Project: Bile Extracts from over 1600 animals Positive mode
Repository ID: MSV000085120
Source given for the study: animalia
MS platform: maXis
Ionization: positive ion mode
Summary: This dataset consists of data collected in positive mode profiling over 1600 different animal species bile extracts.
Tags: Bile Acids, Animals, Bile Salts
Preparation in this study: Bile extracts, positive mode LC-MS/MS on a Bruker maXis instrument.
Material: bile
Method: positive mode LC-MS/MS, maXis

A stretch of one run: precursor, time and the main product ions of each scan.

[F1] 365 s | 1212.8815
780.551 (100); 781.555 (47); 184.075 (23); 721.476 (17); 782.561 (16); 722.478 (8); 597.483 (6); 146.983 (5); 784.598 (5); 783.572 (4); 830.565 (3); 575.513 (3); 598.474 (2); 783.513 (2)

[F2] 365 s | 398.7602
337.203 (100); 338.208 (18); 163.016 (16); 355.210 (14); 319.193 (14); 360.222 (7); 331.215 (7); 184.076 (6); 356.220 (6); 181.027 (6); 339.208 (5); 313.205 (5); 125.003 (4); 337.105 (3)

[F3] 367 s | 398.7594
337.204 (100); 338.203 (19); 319.191 (16); 355.214 (14); 163.018 (13); 331.219 (11); 184.072 (7); 320.197 (7); 181.027 (5); 339.203 (5); 124.998 (5); 311.185 (5); 360.220 (5); 313.206 (5)

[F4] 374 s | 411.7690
337.203 (100); 343.193 (61); 338.208 (34); 339.220 (29); 163.019 (24); 361.204 (23); 184.073 (22); 355.214 (17); 344.186 (16); 340.228 (15); 125.002 (14); 357.225 (12); 331.209 (10); 384.213 (10)

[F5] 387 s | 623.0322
623.034 (100); 540.006 (97); 477.991 (38); 558.018 (24); 393.966 (15); 455.985 (15); 413.979 (15); 475.993 (15); 415.971 (13); 541.003 (11); 331.950 (9); 353.955 (9); 478.984 (8); 352.945 (7)

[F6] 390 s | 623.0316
623.031 (100); 540.008 (90); 477.992 (39); 558.019 (30); 393.970 (26); 455.988 (23); 415.976 (19); 475.987 (18); 413.975 (16); 331.951 (13); 351.953 (12); 540.998 (10); 289.945 (9); 478.996 (8)

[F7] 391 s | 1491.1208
184.075 (100); 758.569 (69); 732.554 (51); 759.577 (39); 733.556 (28); 780.556 (20); 781.537 (8); 185.074 (8); 758.463 (8); 732.427 (8); 734.560 (7); 780.496 (7); 806.574 (7); 760.592 (6)

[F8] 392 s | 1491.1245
184.075 (100); 758.567 (48); 732.550 (45); 1491.125 (41); 733.552 (23); 759.569 (22); 780.542 (10); 760.573 (8); 734.551 (7); 830.571 (5); 781.509 (4); 772.564 (4); 780.475 (4); 732.400 (3)

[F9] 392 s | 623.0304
540.004 (100); 623.029 (95); 477.991 (38); 558.017 (27); 331.954 (20); 393.970 (18); 455.986 (16); 475.994 (16); 541.008 (15); 415.975 (14); 413.973 (14); 351.957 (11); 125.992 (9); 457.980 (7)

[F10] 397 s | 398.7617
337.203 (100); 338.206 (25); 163.016 (21); 355.209 (19); 331.209 (17); 319.188 (14); 339.206 (8); 184.069 (7); 181.026 (6); 338.172 (5); 360.216 (4); 125.001 (4); 356.224 (4); 338.132 (4)

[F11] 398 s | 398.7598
337.203 (100); 338.206 (21); 163.019 (19); 337.159 (19); 355.211 (16); 331.216 (16); 319.193 (14); 184.077 (8); 339.219 (8); 125.002 (6); 181.027 (5); 320.179 (4); 360.226 (4); 311.184 (3)

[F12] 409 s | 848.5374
780.552 (100); 146.984 (55); 781.554 (50); 597.488 (47); 721.479 (47); 575.486 (27); 184.074 (26); 722.486 (20); 780.470 (14); 164.999 (13); 599.486 (11); 598.506 (11); 806.557 (11); 782.538 (9)

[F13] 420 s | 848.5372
780.555 (100); 146.981 (70); 597.486 (57); 184.074 (49); 781.560 (42); 721.464 (41); 722.483 (31); 575.495 (23); 598.488 (18); 782.560 (13); 599.500 (10); 186.073 (8); 723.512 (8); 576.491 (7)

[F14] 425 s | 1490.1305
184.075 (100); 758.573 (58); 732.557 (53); 1490.131 (39); 759.576 (26); 733.557 (22); 185.079 (9); 760.581 (6); 772.589 (6); 785.599 (4); 746.573 (4); 732.444 (4); 758.417 (4); 784.601 (4)

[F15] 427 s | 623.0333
540.007 (100); 623.029 (74); 477.987 (34); 558.016 (26); 475.993 (22); 455.979 (18); 541.006 (17); 393.971 (14); 415.970 (14); 413.978 (13); 331.952 (9); 351.947 (9); 289.940 (9); 416.962 (9)

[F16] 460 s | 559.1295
559.129 (100); 225.046 (4); 228.044 (4); 301.043 (3); 299.043 (3); 223.211 (3); 283.035 (3); 149.015 (2); 209.025 (2)

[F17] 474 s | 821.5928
184.074 (100); 810.604 (14); 146.984 (9); 773.507 (8); 649.512 (8); 811.607 (7); 185.076 (5); 806.573 (5); 761.508 (4); 818.565 (4); 774.507 (3); 650.515 (3); 821.592 (3); 812.614 (3)

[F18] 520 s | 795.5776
184.075 (100); 786.602 (14); 749.510 (8); 787.611 (7); 146.984 (6); 625.518 (5); 185.075 (5); 782.573 (4); 750.509 (4); 653.556 (3); 626.524 (3); 603.538 (2)

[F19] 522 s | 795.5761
184.074 (100); 786.600 (12); 749.513 (9); 146.983 (7); 625.518 (6); 787.596 (5); 185.077 (5); 782.562 (4); 750.510 (3); 653.555 (3); 603.527 (2); 626.504 (2)

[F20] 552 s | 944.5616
808.580 (100); 146.985 (71); 809.585 (68); 749.515 (55); 625.524 (52); 750.500 (26); 626.523 (23); 810.589 (23); 603.530 (12); 184.085 (9); 628.523 (8); 626.396 (8); 627.528 (7); 749.354 (7)

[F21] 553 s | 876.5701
808.580 (100); 146.983 (70); 749.509 (59); 625.515 (57); 809.585 (55); 626.516 (21); 603.538 (20); 750.509 (20); 810.594 (15); 604.533 (9); 164.995 (8); 751.514 (7); 627.526 (5); 184.073 (4)

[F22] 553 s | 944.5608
808.584 (100); 749.510 (62); 809.594 (47); 146.984 (47); 625.513 (35); 626.516 (22); 750.523 (17); 810.584 (12); 751.514 (11); 164.992 (9); 750.477 (9); 808.421 (7); 603.543 (7); 625.403 (7)

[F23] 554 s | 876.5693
808.580 (100); 146.983 (59); 625.512 (49); 749.512 (44); 809.588 (38); 750.518 (21); 626.516 (20); 603.525 (17); 810.588 (12); 604.539 (8); 751.507 (6); 626.450 (4); 627.527 (4); 603.462 (3)

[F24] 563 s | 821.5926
184.073 (100); 808.580 (47); 146.982 (27); 749.509 (25); 809.594 (22); 750.525 (15); 649.518 (12); 773.505 (12); 761.506 (11); 626.519 (11); 821.584 (11); 625.516 (9); 625.452 (9); 818.567 (8)

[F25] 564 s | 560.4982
560.501 (100); 560.397 (12)

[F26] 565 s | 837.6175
184.074 (100); 146.983 (24); 651.532 (14); 650.520 (9); 775.522 (7); 185.077 (7); 835.589 (6); 834.583 (5); 652.527 (5); 629.548 (5); 774.507 (4); 653.534 (4); 776.534 (3); 837.609 (3)

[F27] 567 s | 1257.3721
808.587 (100); 809.585 (53); 782.567 (42); 783.565 (18); 784.561 (14); 749.509 (14); 808.475 (14); 782.506 (14); 876.584 (14); 810.596 (11); 750.506 (9); 876.526 (8); 851.562 (7); 877.569 (6)

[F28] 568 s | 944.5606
808.587 (100); 146.983 (50); 809.587 (49); 625.515 (36); 749.507 (34); 626.523 (22); 750.509 (20); 603.527 (12); 810.565 (10); 751.524 (10); 164.993 (6); 604.535 (6); 626.435 (5); 465.214 (4)

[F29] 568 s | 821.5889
184.075 (100); 146.984 (62); 808.586 (38); 749.504 (27); 625.514 (23); 809.587 (23); 750.525 (16); 761.508 (14); 649.510 (14); 774.508 (11); 810.566 (11); 808.469 (10); 775.515 (10); 773.494 (10)

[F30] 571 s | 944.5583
808.579 (100); 146.983 (55); 749.509 (52); 809.585 (48); 625.511 (38); 810.584 (21); 750.511 (19); 626.519 (14); 603.533 (10); 751.505 (9); 808.428 (7); 604.548 (5); 626.437 (5); 809.467 (5)

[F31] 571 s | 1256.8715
808.583 (100); 809.583 (57); 782.571 (44); 783.576 (16); 810.584 (12); 876.545 (12); 749.504 (11); 810.537 (10); 808.449 (9); 832.582 (8); 782.476 (8); 850.566 (8); 850.501 (7); 723.478 (7)

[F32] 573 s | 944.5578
808.578 (100); 146.984 (55); 809.584 (54); 749.507 (37); 625.518 (36); 750.502 (20); 626.519 (18); 810.591 (12); 603.526 (11); 625.438 (6); 604.538 (5); 808.380 (4); 184.074 (4); 627.523 (4)

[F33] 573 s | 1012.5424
808.585 (100); 809.578 (45); 146.985 (24); 749.484 (22); 749.518 (22); 625.517 (19); 750.502 (12); 626.503 (11); 603.507 (11); 810.556 (10); 811.577 (8); 809.465 (6); 603.554 (6); 751.499 (6)

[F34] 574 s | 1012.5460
808.589 (100); 809.584 (50); 749.505 (44); 146.984 (30); 750.510 (23); 625.512 (18); 626.529 (16); 810.561 (13); 184.066 (12); 810.598 (12); 625.469 (11); 749.418 (8); 876.571 (8); 604.534 (8)

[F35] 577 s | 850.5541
782.567 (100); 146.983 (80); 723.494 (54); 599.501 (42); 783.576 (33); 577.524 (18); 724.506 (18); 600.501 (16); 164.994 (11); 783.506 (10); 723.413 (10); 782.384 (10); 578.502 (9); 784.586 (8)

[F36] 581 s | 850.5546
782.566 (100); 146.982 (87); 723.493 (49); 599.499 (47); 783.567 (41); 724.493 (34); 577.514 (26); 600.495 (21); 601.505 (12); 164.997 (10); 784.580 (10); 578.527 (9); 725.507 (7); 597.487 (6)

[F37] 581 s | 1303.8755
808.575 (100); 809.587 (40); 876.585 (23); 810.586 (19); 782.560 (18); 808.477 (16); 810.538 (15); 877.586 (12); 832.583 (8); 749.492 (7); 783.577 (7); 832.546 (6); 944.567 (6); 750.518 (5)

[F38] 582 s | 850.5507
782.566 (100); 146.983 (77); 723.496 (71); 599.497 (54); 783.575 (52); 600.511 (23); 724.491 (21); 577.514 (21); 724.452 (15); 184.072 (12); 784.535 (10); 578.514 (10); 782.437 (9); 164.994 (8)

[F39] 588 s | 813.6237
184.075 (100); 146.984 (40); 626.521 (24); 809.588 (18); 750.517 (16); 627.527 (15); 810.594 (12); 604.536 (12); 751.517 (10); 185.079 (6); 605.543 (5); 625.520 (5); 811.599 (4); 147.987 (4)

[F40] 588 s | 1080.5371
808.584 (100); 809.593 (53); 749.511 (15); 810.594 (12); 750.507 (12); 625.524 (10); 625.490 (9); 808.429 (9); 876.565 (7); 810.528 (7); 783.586 (5); 184.029 (5); 751.512 (5); 626.492 (4)

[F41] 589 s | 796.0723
184.074 (100); 146.985 (34); 782.565 (25); 625.513 (17); 786.598 (17); 749.511 (14); 737.510 (14); 783.574 (13); 185.078 (9); 787.609 (8); 613.509 (8); 723.498 (8); 724.497 (6); 626.514 (6)

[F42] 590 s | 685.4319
685.432 (100); 683.491 (1)

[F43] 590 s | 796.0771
184.074 (100); 146.983 (40); 782.565 (20); 749.507 (17); 786.598 (14); 625.513 (13); 737.511 (13); 783.569 (9); 613.517 (8); 787.606 (8); 723.495 (7); 626.511 (6); 738.517 (6); 599.497 (5)

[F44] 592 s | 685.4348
685.433 (100); 685.320 (8); 685.194 (1)

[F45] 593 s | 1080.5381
808.586 (100); 809.586 (47); 1077.266 (36); 1078.252 (28); 749.504 (20); 810.583 (19); 625.517 (15); 146.984 (12); 750.500 (11); 421.230 (9); 627.516 (7); 809.471 (7); 808.444 (7); 782.581 (6)

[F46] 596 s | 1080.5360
808.586 (100); 809.590 (37); 749.508 (23); 625.521 (16); 810.599 (14); 1078.278 (14); 1077.260 (12); 146.977 (11); 809.469 (11); 808.472 (11); 750.514 (11); 749.433 (10); 809.406 (8); 876.533 (6)

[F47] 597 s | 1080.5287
808.578 (100); 809.582 (42); 749.509 (20); 750.518 (18); 625.527 (15); 1078.271 (14); 1077.270 (12); 810.598 (9); 810.548 (9); 876.579 (7); 808.400 (7); 782.567 (6); 752.532 (6); 146.983 (6)

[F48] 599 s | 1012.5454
808.580 (100); 809.581 (55); 876.574 (22); 810.591 (12); 877.547 (9); 750.505 (6); 878.569 (5); 751.506 (5); 625.511 (5); 749.472 (4); 749.518 (4); 810.500 (4); 806.556 (4); 811.610 (4)

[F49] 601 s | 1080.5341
808.584 (100); 809.579 (58); 749.492 (18); 750.501 (12); 808.453 (12); 626.519 (10); 810.595 (10); 1078.276 (10); 146.986 (9); 808.381 (9); 603.535 (8); 625.501 (8); 147.017 (7); 751.506 (7)

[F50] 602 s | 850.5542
146.984 (100); 782.564 (98); 848.652 (64); 723.490 (56); 783.557 (43); 577.518 (37); 599.504 (36); 724.488 (34); 599.478 (33); 782.490 (27); 600.508 (25); 784.575 (20); 782.421 (9); 164.996 (8)

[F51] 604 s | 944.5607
808.584 (100); 809.588 (51); 749.520 (51); 625.511 (43); 146.982 (39); 810.587 (20); 750.517 (20); 626.523 (20); 603.535 (14); 808.457 (13); 627.524 (8); 604.543 (7); 751.530 (6); 809.454 (6)

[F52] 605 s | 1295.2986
541.122 (100); 542.120 (44); 1226.310 (39); 467.099 (38); 1227.301 (32); 543.111 (32); 729.152 (32); 615.140 (32); 1225.295 (26); 1228.313 (23); 730.155 (23); 731.156 (20); 616.136 (19); 1229.309 (18)

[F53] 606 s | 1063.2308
1061.242 (100); 1063.234 (78); 1061.155 (29); 371.101 (14); 355.074 (12); 357.078 (11); 356.057 (9); 223.062 (8); 808.584 (7); 431.071 (7); 299.077 (7); 358.068 (7); 1060.875 (7); 372.103 (6)

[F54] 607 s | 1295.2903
541.118 (100); 542.114 (50); 543.114 (33); 1227.301 (32); 729.146 (31); 1226.310 (31); 615.139 (28); 1225.309 (26); 467.099 (24); 1228.291 (19); 730.144 (19); 285.032 (15); 617.138 (13); 544.109 (13)

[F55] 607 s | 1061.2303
1061.237 (100); 355.067 (28); 359.021 (19); 371.099 (17); 374.084 (16); 356.072 (14); 431.079 (13); 299.074 (12); 299.052 (10); 373.080 (9); 357.060 (9); 300.039 (8); 430.084 (8); 429.078 (7)

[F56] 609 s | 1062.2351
1062.234 (100); 355.062 (29); 359.020 (16); 357.070 (16); 299.066 (15); 300.054 (11); 223.066 (10); 374.088 (10); 356.066 (10); 355.027 (9); 361.030 (9); 431.086 (9); 417.040 (9); 373.092 (8)

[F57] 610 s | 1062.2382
1062.253 (100); 355.069 (38); 432.094 (17); 357.077 (17); 299.062 (16); 356.066 (14); 375.082 (14); 749.507 (11); 373.091 (11); 858.567 (11); 358.063 (10); 360.027 (10); 371.097 (10); 301.053 (10)

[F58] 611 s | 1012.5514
808.587 (100); 809.597 (60); 625.518 (23); 749.508 (20); 146.986 (18); 808.461 (10); 810.556 (10); 750.513 (8); 626.523 (7); 876.573 (6); 750.463 (6); 811.610 (6); 751.522 (5); 808.347 (5)

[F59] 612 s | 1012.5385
808.576 (100); 809.571 (38); 146.982 (31); 749.512 (29); 749.468 (20); 625.508 (20); 810.583 (12); 750.515 (10); 626.518 (9); 810.533 (9); 1008.268 (8); 809.477 (8); 750.464 (7); 603.534 (6)

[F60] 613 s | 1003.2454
1003.243 (100); 808.586 (10); 355.071 (9); 809.577 (6); 357.067 (6); 749.505 (6); 356.075 (5); 373.071 (5); 359.026 (4); 360.033 (4); 361.017 (3); 299.056 (3); 223.047 (3); 372.087 (3)

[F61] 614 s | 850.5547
782.560 (100); 146.983 (93); 783.572 (56); 723.494 (49); 723.456 (40); 599.486 (33); 600.504 (26); 577.513 (19); 578.507 (15); 780.563 (15); 784.541 (15); 848.658 (15); 784.583 (14); 724.450 (12)

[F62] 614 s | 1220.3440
355.068 (100); 371.099 (84); 429.084 (65); 359.028 (44); 299.058 (38); 445.116 (36); 808.578 (34); 356.067 (31); 373.081 (24); 357.063 (22); 430.082 (20); 372.096 (19); 809.583 (19); 239.093 (18)

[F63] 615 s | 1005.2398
1003.246 (100); 1005.242 (96); 808.571 (21); 809.569 (15); 146.982 (10); 749.513 (8); 1002.992 (6); 1003.061 (6); 808.450 (5); 809.524 (5); 750.510 (5); 374.073 (5); 809.627 (5); 358.061 (4)

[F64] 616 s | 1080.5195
808.580 (100); 809.580 (49); 749.511 (17); 625.511 (16); 808.473 (15); 810.572 (13); 876.577 (12); 750.522 (8); 146.985 (6); 877.577 (6); 808.382 (5); 749.314 (5); 626.523 (4); 878.552 (4)

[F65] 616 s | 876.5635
808.577 (100); 146.983 (81); 749.501 (52); 625.511 (49); 809.584 (45); 750.507 (23); 626.518 (21); 603.526 (18); 810.584 (12); 604.536 (8); 164.993 (7); 751.515 (7); 627.518 (7); 465.233 (5)

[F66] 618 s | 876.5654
808.580 (100); 146.984 (57); 625.510 (54); 809.579 (41); 749.504 (40); 603.533 (25); 750.504 (23); 626.515 (21); 810.582 (13); 604.534 (10); 751.508 (6); 164.992 (6); 465.233 (5); 627.527 (4)

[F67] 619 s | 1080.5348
808.575 (100); 809.576 (64); 749.504 (29); 146.979 (20); 625.516 (15); 603.539 (13); 782.541 (13); 810.598 (12); 876.559 (12); 750.507 (11); 626.488 (9); 750.455 (9); 749.410 (8); 751.516 (7)

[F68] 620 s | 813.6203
184.074 (100); 146.983 (39); 626.521 (18); 750.512 (14); 809.584 (12); 627.521 (11); 810.598 (10); 604.536 (9); 751.518 (7); 185.076 (6); 605.537 (5); 625.515 (4); 811.594 (4); 628.521 (2)

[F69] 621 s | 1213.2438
808.579 (100); 1213.255 (47); 1211.261 (35); 809.585 (34); 834.613 (21); 782.563 (19); 782.601 (16); 835.606 (15); 146.981 (15); 749.496 (14); 832.585 (14); 184.079 (11); 783.567 (11); 723.486 (11)

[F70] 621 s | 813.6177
184.075 (100); 146.984 (39); 626.521 (18); 750.514 (12); 627.524 (11); 809.587 (11); 604.541 (10); 810.594 (10); 185.078 (7); 751.517 (7); 605.544 (6); 625.515 (4); 811.589 (3); 147.988 (3)

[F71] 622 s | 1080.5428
808.587 (100); 809.592 (58); 810.598 (17); 749.514 (17); 809.534 (16); 625.522 (15); 146.979 (11); 626.523 (10); 809.492 (9); 809.427 (9); 876.568 (9); 603.525 (6); 750.512 (5); 541.108 (5)

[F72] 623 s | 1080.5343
808.589 (100); 809.592 (48); 749.506 (31); 810.592 (12); 750.520 (12); 808.451 (10); 625.506 (8); 877.593 (6); 876.512 (5); 751.519 (5); 782.575 (5); 146.987 (5); 626.537 (5); 626.501 (4)

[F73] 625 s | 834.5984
146.984 (100); 651.531 (59); 184.075 (50); 834.604 (36); 775.528 (34); 649.515 (31); 652.533 (25); 773.511 (18); 629.549 (17); 776.528 (17); 650.526 (14); 832.584 (14); 774.514 (10); 653.547 (6)

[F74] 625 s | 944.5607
808.583 (100); 809.588 (50); 146.983 (45); 749.506 (41); 625.515 (33); 750.521 (18); 626.514 (16); 810.590 (15); 603.539 (12); 809.477 (6); 604.542 (6); 465.235 (5); 627.513 (5); 751.517 (5)

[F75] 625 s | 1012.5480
808.582 (100); 809.589 (48); 749.509 (39); 146.983 (18); 810.591 (15); 750.517 (14); 625.512 (13); 876.579 (10); 626.506 (9); 603.532 (7); 810.468 (5); 808.412 (5); 749.417 (5); 164.993 (4)

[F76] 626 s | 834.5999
146.983 (100); 651.532 (57); 184.076 (42); 834.605 (37); 649.515 (34); 775.521 (27); 652.534 (21); 650.526 (21); 629.544 (16); 776.526 (14); 832.588 (14); 773.515 (11); 774.507 (10); 341.303 (7)

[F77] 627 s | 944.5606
808.580 (100); 146.984 (51); 809.585 (47); 749.513 (46); 625.518 (39); 750.516 (19); 626.516 (19); 603.539 (13); 810.588 (10); 808.455 (7); 627.520 (5); 604.527 (5); 751.503 (5); 809.448 (4)

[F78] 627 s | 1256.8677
808.585 (100); 809.582 (52); 783.560 (33); 782.575 (27); 876.567 (25); 850.549 (17); 784.573 (16); 810.575 (11); 809.474 (10); 851.573 (10); 808.422 (10); 811.601 (9); 832.550 (8); 750.533 (8)

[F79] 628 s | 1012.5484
808.577 (100); 809.588 (64); 749.509 (38); 625.517 (28); 146.983 (23); 750.512 (16); 810.580 (14); 603.526 (8); 626.514 (8); 876.561 (7); 604.542 (5); 782.578 (5); 147.986 (5); 877.559 (4)

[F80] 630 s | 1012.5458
808.579 (100); 809.576 (35); 749.505 (27); 146.983 (21); 625.503 (18); 750.510 (13); 810.594 (12); 626.519 (6); 603.529 (5); 808.422 (5); 876.581 (5); 751.520 (4); 810.524 (4); 627.515 (3)

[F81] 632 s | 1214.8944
808.582 (100); 809.591 (58); 834.605 (26); 810.602 (17); 876.570 (16); 832.578 (15); 833.591 (11); 1212.271 (11); 782.566 (10); 749.509 (9); 834.551 (9); 835.621 (8); 808.409 (7); 1211.233 (7)

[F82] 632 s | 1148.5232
808.579 (100); 809.603 (41); 809.555 (29); 876.578 (19); 749.488 (14); 810.590 (12); 146.988 (10); 810.542 (10); 625.525 (8); 782.566 (8); 750.510 (8); 808.437 (8); 184.066 (8); 876.426 (6)

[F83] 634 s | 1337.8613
808.585 (100); 809.582 (65); 876.588 (34); 877.580 (28); 808.462 (17); 782.569 (16); 876.535 (15); 810.568 (12); 850.587 (12); 749.492 (9); 783.548 (8); 811.541 (7); 834.602 (7); 893.553 (5)

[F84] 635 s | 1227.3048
808.580 (100); 1227.305 (58); 809.592 (43); 1225.312 (34); 782.563 (24); 810.604 (19); 749.518 (17); 750.517 (16); 834.574 (13); 783.569 (13); 146.983 (12); 810.566 (12); 1225.215 (11); 749.469 (10)

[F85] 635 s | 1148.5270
808.587 (100); 809.591 (53); 184.072 (20); 749.505 (18); 876.592 (16); 810.591 (15); 877.583 (15); 808.483 (13); 146.981 (12); 782.571 (11); 809.446 (10); 625.512 (9); 878.594 (8); 750.503 (8)

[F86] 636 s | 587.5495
587.551 (100); 587.422 (13); 587.352 (3)

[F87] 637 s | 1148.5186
808.586 (100); 809.588 (34); 146.986 (11); 749.510 (11); 876.547 (11); 877.569 (8); 810.610 (7); 750.508 (7); 810.551 (6); 164.988 (6); 782.613 (5); 782.567 (5); 783.567 (5); 319.086 (4)

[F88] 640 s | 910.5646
808.583 (100); 809.594 (53); 749.488 (20); 783.564 (19); 810.599 (19); 782.577 (16); 305.981 (13); 808.475 (13); 876.560 (11); 625.521 (11); 184.079 (10); 809.465 (9); 834.573 (8); 908.514 (8)

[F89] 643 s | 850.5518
782.560 (100); 146.982 (84); 723.481 (42); 599.497 (40); 783.572 (40); 577.522 (23); 724.496 (19); 600.495 (17); 578.513 (11); 784.575 (10); 164.995 (9); 782.435 (8); 725.503 (6); 780.562 (5)

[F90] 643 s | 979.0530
808.578 (100); 809.582 (70); 876.582 (21); 810.579 (17); 782.568 (16); 749.514 (13); 808.421 (12); 877.588 (10); 783.568 (9); 877.552 (9); 625.520 (8); 809.397 (7); 809.486 (6); 850.544 (6)

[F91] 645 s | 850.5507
146.984 (100); 782.562 (91); 723.490 (57); 783.565 (54); 599.491 (46); 724.476 (26); 577.512 (25); 600.500 (19); 784.575 (13); 725.479 (12); 164.997 (10); 578.520 (10); 184.073 (9); 723.399 (8)
